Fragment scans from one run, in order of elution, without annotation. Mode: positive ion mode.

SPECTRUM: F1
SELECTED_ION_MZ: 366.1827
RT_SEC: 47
| m/e | relative abundance |
| :-: | :-: |
| 105.069 | 20 |
| 122.095 | 70 |
| 123.098 | 5 |
| 181.097 | 43 |
| 182.101 | 3 |
| 203.100 | 7 |
| 245.094 | 100 |
| 245.152 | 3 |
| 246.098 | 9 |
| 247.092 | 5 |
| 251.101 | 4 |
| 251.149 | 6 |
| 261.121 | 4 |
| 281.150 | 3 |
//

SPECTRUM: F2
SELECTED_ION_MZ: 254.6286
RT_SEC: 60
| m/e | relative abundance |
| :-: | :-: |
| 90.058 | 26 |
| 105.065 | 34 |
| 110.071 | 55 |
| 111.068 | 23 |
| 129.101 | 39 |
| 169.063 | 45 |
| 175.125 | 32 |
| 199.112 | 25 |
| 227.086 | 33 |
| 227.113 | 100 |
| 236.127 | 88 |
| 238.115 | 28 |
| 251.148 | 29 |
| 253.120 | 39 |
//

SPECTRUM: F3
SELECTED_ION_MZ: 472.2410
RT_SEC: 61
| m/e | relative abundance |
| :-: | :-: |
| 133.052 | 5 |
| 147.073 | 5 |
| 199.106 | 13 |
| 215.136 | 8 |
| 227.103 | 47 |
| 229.121 | 7 |
| 229.156 | 6 |
| 242.188 | 7 |
| 244.130 | 7 |
| 246.146 | 10 |
| 247.127 | 11 |
| 340.179 | 10 |
| 455.226 | 7 |
| 472.240 | 100 |
//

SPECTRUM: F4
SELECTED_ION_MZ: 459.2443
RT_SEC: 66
| m/e | relative abundance |
| :-: | :-: |
| 187.106 | 9 |
| 188.073 | 4 |
| 201.121 | 4 |
| 215.145 | 5 |
| 229.117 | 4 |
| 229.154 | 7 |
| 230.111 | 28 |
| 234.112 | 4 |
| 234.143 | 4 |
| 244.127 | 13 |
| 245.113 | 100 |
| 246.110 | 11 |
| 346.168 | 3 |
| 459.246 | 20 |
//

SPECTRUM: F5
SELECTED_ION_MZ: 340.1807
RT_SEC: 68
| m/e | relative abundance |
| :-: | :-: |
| 110.071 | 22 |
| 147.072 | 6 |
| 155.094 | 5 |
| 227.103 | 24 |
| 228.108 | 4 |
| 244.129 | 100 |
| 245.135 | 6 |
| 248.109 | 6 |
| 249.102 | 14 |
| 266.127 | 25 |
| 288.105 | 11 |
| 305.140 | 10 |
| 323.143 | 13 |
| 340.183 | 5 |
//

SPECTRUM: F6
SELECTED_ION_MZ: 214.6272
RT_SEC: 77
| m/e | relative abundance |
| :-: | :-: |
| 84.047 | 19 |
| 84.065 | 20 |
| 86.100 | 18 |
| 100.053 | 25 |
| 115.092 | 19 |
| 130.044 | 100 |
| 131.056 | 27 |
| 132.050 | 23 |
| 141.071 | 29 |
| 169.135 | 25 |
| 185.126 | 19 |
| 199.182 | 24 |
| 210.093 | 22 |
| 213.081 | 20 |
//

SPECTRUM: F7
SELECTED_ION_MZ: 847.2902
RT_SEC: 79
| m/e | relative abundance |
| :-: | :-: |
| 241.080 | 13 |
| 244.128 | 14 |
| 258.105 | 10 |
| 259.101 | 6 |
| 276.131 | 14 |
| 310.103 | 10 |
| 328.124 | 16 |
| 345.156 | 11 |
| 444.250 | 9 |
| 474.191 | 27 |
| 475.206 | 7 |
| 603.239 | 8 |
| 749.316 | 13 |
| 847.290 | 100 |
//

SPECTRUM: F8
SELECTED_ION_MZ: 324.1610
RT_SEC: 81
| m/e | relative abundance |
| :-: | :-: |
| 119.073 | 10 |
| 144.081 | 11 |
| 161.102 | 16 |
| 166.062 | 8 |
| 183.149 | 16 |
| 184.121 | 12 |
| 200.156 | 11 |
| 203.095 | 9 |
| 229.153 | 39 |
| 272.090 | 10 |
| 272.134 | 100 |
| 277.074 | 11 |
| 292.158 | 11 |
| 301.162 | 10 |
//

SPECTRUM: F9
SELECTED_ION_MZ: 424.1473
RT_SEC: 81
| m/e | relative abundance |
| :-: | :-: |
| 84.044 | 16 |
| 120.081 | 34 |
| 130.050 | 23 |
| 147.076 | 100 |
| 171.076 | 16 |
| 186.096 | 13 |
| 223.108 | 14 |
| 227.090 | 14 |
| 244.128 | 25 |
| 259.099 | 14 |
| 277.107 | 12 |
| 284.177 | 10 |
| 309.146 | 11 |
| 327.124 | 15 |
//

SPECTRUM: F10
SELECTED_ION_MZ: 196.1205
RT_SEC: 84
| m/e | relative abundance |
| :-: | :-: |
| 105.059 | 11 |
| 120.081 | 100 |
| 121.088 | 21 |
| 129.066 | 12 |
| 129.104 | 35 |
| 141.144 | 18 |
| 147.115 | 31 |
| 169.133 | 18 |
| 173.083 | 13 |
| 175.100 | 4 |
| 178.122 | 23 |
| 181.135 | 11 |
| 190.115 | 11 |
| 196.124 | 22 |
//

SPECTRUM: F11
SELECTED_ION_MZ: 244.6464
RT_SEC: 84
| m/e | relative abundance |
| :-: | :-: |
| 84.077 | 44 |
| 86.101 | 26 |
| 104.053 | 61 |
| 115.080 | 28 |
| 120.078 | 26 |
| 129.103 | 26 |
| 130.053 | 28 |
| 130.087 | 33 |
| 147.115 | 44 |
| 217.132 | 100 |
| 226.156 | 61 |
| 227.143 | 30 |
| 229.116 | 55 |
| 243.138 | 27 |
//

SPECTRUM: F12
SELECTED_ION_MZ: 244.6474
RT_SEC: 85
| m/e | relative abundance |
| :-: | :-: |
| 104.053 | 61 |
| 120.082 | 39 |
| 121.065 | 46 |
| 129.101 | 68 |
| 130.081 | 36 |
| 147.073 | 35 |
| 147.114 | 66 |
| 158.112 | 35 |
| 217.137 | 100 |
| 226.129 | 33 |
| 227.131 | 33 |
| 229.120 | 45 |
| 243.121 | 39 |
| 243.147 | 43 |
//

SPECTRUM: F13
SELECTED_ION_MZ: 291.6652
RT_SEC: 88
| m/e | relative abundance |
| :-: | :-: |
| 84.042 | 17 |
| 118.084 | 31 |
| 129.063 | 21 |
| 129.101 | 72 |
| 195.113 | 17 |
| 212.098 | 22 |
| 215.137 | 78 |
| 219.161 | 37 |
| 222.113 | 14 |
| 240.134 | 100 |
| 245.150 | 24 |
| 247.149 | 23 |
| 260.151 | 22 |
| 283.153 | 34 |
//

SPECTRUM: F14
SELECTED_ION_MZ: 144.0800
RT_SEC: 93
| m/e | relative abundance |
| :-: | :-: |
| 98.059 | 4 |
| 125.101 | 3 |
| 126.089 | 6 |
| 144.081 | 100 |
//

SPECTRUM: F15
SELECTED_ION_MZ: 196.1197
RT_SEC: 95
| m/e | relative abundance |
| :-: | :-: |
| 91.058 | 23 |
| 103.051 | 22 |
| 104.054 | 16 |
| 120.051 | 20 |
| 120.082 | 100 |
| 121.088 | 21 |
| 129.099 | 19 |
| 147.110 | 45 |
| 154.090 | 17 |
| 164.103 | 36 |
| 166.093 | 18 |
| 169.094 | 19 |
| 169.134 | 58 |
| 171.958 | 35 |
//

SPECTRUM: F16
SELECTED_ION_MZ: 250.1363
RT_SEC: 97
| m/e | relative abundance |
| :-: | :-: |
| 86.100 | 10 |
| 104.052 | 21 |
| 110.072 | 29 |
| 111.082 | 7 |
| 116.067 | 8 |
| 120.080 | 100 |
| 121.083 | 7 |
| 156.074 | 32 |
| 197.128 | 9 |
| 219.151 | 48 |
| 220.155 | 23 |
| 230.065 | 7 |
| 235.116 | 43 |
| 247.147 | 17 |
//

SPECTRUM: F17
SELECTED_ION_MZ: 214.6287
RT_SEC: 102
| m/e | relative abundance |
| :-: | :-: |
| 84.048 | 16 |
| 103.063 | 11 |
| 115.070 | 12 |
| 115.086 | 35 |
| 130.052 | 100 |
| 147.082 | 11 |
| 157.133 | 35 |
| 160.098 | 9 |
| 169.136 | 15 |
| 181.095 | 11 |
| 185.125 | 16 |
| 186.132 | 15 |
| 205.098 | 10 |
| 213.123 | 10 |
//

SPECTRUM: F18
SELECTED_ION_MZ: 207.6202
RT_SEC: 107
| m/e | relative abundance |
| :-: | :-: |
| 84.046 | 10 |
| 115.086 | 49 |
| 116.082 | 11 |
| 127.126 | 8 |
| 129.067 | 8 |
| 129.103 | 17 |
| 130.025 | 18 |
| 130.050 | 100 |
| 143.114 | 40 |
| 144.115 | 13 |
| 171.105 | 11 |
| 181.096 | 9 |
| 199.110 | 9 |
| 206.031 | 8 |
//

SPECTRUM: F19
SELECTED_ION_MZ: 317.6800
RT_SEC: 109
| m/e | relative abundance |
| :-: | :-: |
| 110.070 | 25 |
| 129.101 | 52 |
| 136.074 | 100 |
| 147.078 | 41 |
| 148.061 | 53 |
| 173.127 | 17 |
| 201.124 | 59 |
| 227.110 | 24 |
| 244.127 | 91 |
| 245.131 | 19 |
| 256.159 | 31 |
| 292.166 | 58 |
| 309.164 | 27 |
| 317.681 | 35 |
//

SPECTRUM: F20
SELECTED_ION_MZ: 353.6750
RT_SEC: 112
| m/e | relative abundance |
| :-: | :-: |
| 104.053 | 11 |
| 127.086 | 44 |
| 129.100 | 9 |
| 147.113 | 28 |
| 175.090 | 100 |
| 176.094 | 9 |
| 201.119 | 8 |
| 203.084 | 52 |
| 235.109 | 9 |
| 245.074 | 16 |
| 260.195 | 55 |
| 261.197 | 8 |
| 263.100 | 9 |
| 353.675 | 13 |
//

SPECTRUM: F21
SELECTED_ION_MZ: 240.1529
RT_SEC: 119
| m/e | relative abundance |
| :-: | :-: |
| 86.095 | 70 |
| 110.072 | 100 |
| 116.068 | 18 |
| 156.076 | 48 |
| 166.059 | 62 |
| 178.132 | 30 |
| 190.137 | 15 |
| 199.181 | 30 |
| 200.178 | 13 |
| 223.152 | 15 |
| 234.126 | 45 |
| 235.114 | 53 |
| 236.122 | 17 |
| 240.153 | 13 |
//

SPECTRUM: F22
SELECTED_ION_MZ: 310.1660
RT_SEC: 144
| m/e | relative abundance |
| :-: | :-: |
| 104.052 | 100 |
| 105.057 | 11 |
| 106.048 | 7 |
| 130.050 | 6 |
| 147.112 | 9 |
| 201.107 | 5 |
| 217.131 | 13 |
| 226.156 | 6 |
| 229.157 | 6 |
| 244.164 | 67 |
| 245.128 | 5 |
| 251.119 | 9 |
| 279.117 | 5 |
| 300.165 | 5 |
//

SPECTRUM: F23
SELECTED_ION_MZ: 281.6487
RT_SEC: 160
| m/e | relative abundance |
| :-: | :-: |
| 86.096 | 100 |
| 110.069 | 18 |
| 120.079 | 16 |
| 132.101 | 32 |
| 157.086 | 17 |
| 164.110 | 22 |
| 175.102 | 22 |
| 185.101 | 22 |
| 194.125 | 17 |
| 203.104 | 43 |
| 229.158 | 65 |
| 251.149 | 33 |
| 252.147 | 19 |
| 272.103 | 20 |
//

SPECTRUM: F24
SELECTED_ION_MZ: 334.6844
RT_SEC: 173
| m/e | relative abundance |
| :-: | :-: |
| 86.098 | 14 |
| 120.081 | 11 |
| 156.102 | 9 |
| 167.080 | 9 |
| 184.111 | 10 |
| 201.122 | 100 |
| 202.124 | 16 |
| 212.104 | 37 |
| 215.135 | 8 |
| 229.117 | 24 |
| 229.152 | 34 |
| 230.151 | 15 |
| 233.156 | 9 |
| 312.109 | 8 |
//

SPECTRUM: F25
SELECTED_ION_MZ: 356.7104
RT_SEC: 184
| m/e | relative abundance |
| :-: | :-: |
| 116.071 | 42 |
| 120.076 | 12 |
| 181.099 | 18 |
| 183.123 | 16 |
| 198.103 | 7 |
| 229.154 | 100 |
| 230.111 | 9 |
| 240.146 | 25 |
| 241.142 | 8 |
| 249.114 | 16 |
| 285.169 | 7 |
| 291.173 | 11 |
| 292.172 | 7 |
| 320.171 | 7 |
//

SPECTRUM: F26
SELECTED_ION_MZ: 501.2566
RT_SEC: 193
| m/e | relative abundance |
| :-: | :-: |
| 173.128 | 9 |
| 183.147 | 5 |
| 184.152 | 3 |
| 201.122 | 5 |
| 213.088 | 6 |
| 215.137 | 17 |
| 226.114 | 4 |
| 230.113 | 100 |
| 231.114 | 13 |
| 245.126 | 5 |
| 261.124 | 3 |
| 337.229 | 5 |
| 340.161 | 4 |
| 365.214 | 3 |
//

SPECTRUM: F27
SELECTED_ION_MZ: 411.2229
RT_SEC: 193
| m/e | relative abundance |
| :-: | :-: |
| 155.079 | 29 |
| 167.076 | 14 |
| 169.132 | 100 |
| 195.076 | 27 |
| 197.129 | 45 |
| 213.088 | 35 |
| 215.138 | 79 |
| 226.161 | 14 |
| 241.080 | 76 |
| 272.160 | 84 |
| 273.165 | 17 |
| 338.134 | 28 |
| 367.233 | 33 |
| 409.209 | 26 |
//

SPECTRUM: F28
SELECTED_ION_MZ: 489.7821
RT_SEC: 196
| m/e | relative abundance |
| :-: | :-: |
| 86.094 | 12 |
| 116.070 | 27 |
| 173.127 | 17 |
| 174.129 | 11 |
| 183.149 | 17 |
| 217.133 | 12 |
| 226.118 | 18 |
| 229.151 | 82 |
| 235.142 | 12 |
| 245.129 | 14 |
| 326.206 | 100 |
| 327.209 | 19 |
| 340.163 | 24 |
| 453.247 | 14 |
//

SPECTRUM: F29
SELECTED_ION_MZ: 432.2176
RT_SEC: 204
| m/e | relative abundance |
| :-: | :-: |
| 116.071 | 12 |
| 120.081 | 100 |
| 121.084 | 8 |
| 169.098 | 12 |
| 199.101 | 7 |
| 217.129 | 6 |
| 223.107 | 48 |
| 224.108 | 9 |
| 227.100 | 17 |
| 229.154 | 13 |
| 245.130 | 11 |
| 263.145 | 7 |
| 326.170 | 9 |
| 374.173 | 7 |
//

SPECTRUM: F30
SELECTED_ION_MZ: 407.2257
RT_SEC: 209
| m/e | relative abundance |
| :-: | :-: |
| 99.087 | 3 |
| 165.094 | 3 |
| 169.130 | 3 |
| 193.096 | 33 |
| 194.105 | 5 |
| 198.058 | 3 |
| 215.139 | 100 |
| 216.139 | 12 |
| 229.162 | 4 |
| 260.128 | 3 |
| 360.196 | 3 |
| 361.223 | 3 |
| 363.224 | 3 |
| 407.229 | 6 |
//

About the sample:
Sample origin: Staphylococcus epidermidis
Acquired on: maXis
Material: bacterial culture supernatant extract
Setting: healthy human skin isolate
Medium: Tryptic Soy Broth
Extract: methanol
Title: Staphylococcus healthy skin isolates
Accession: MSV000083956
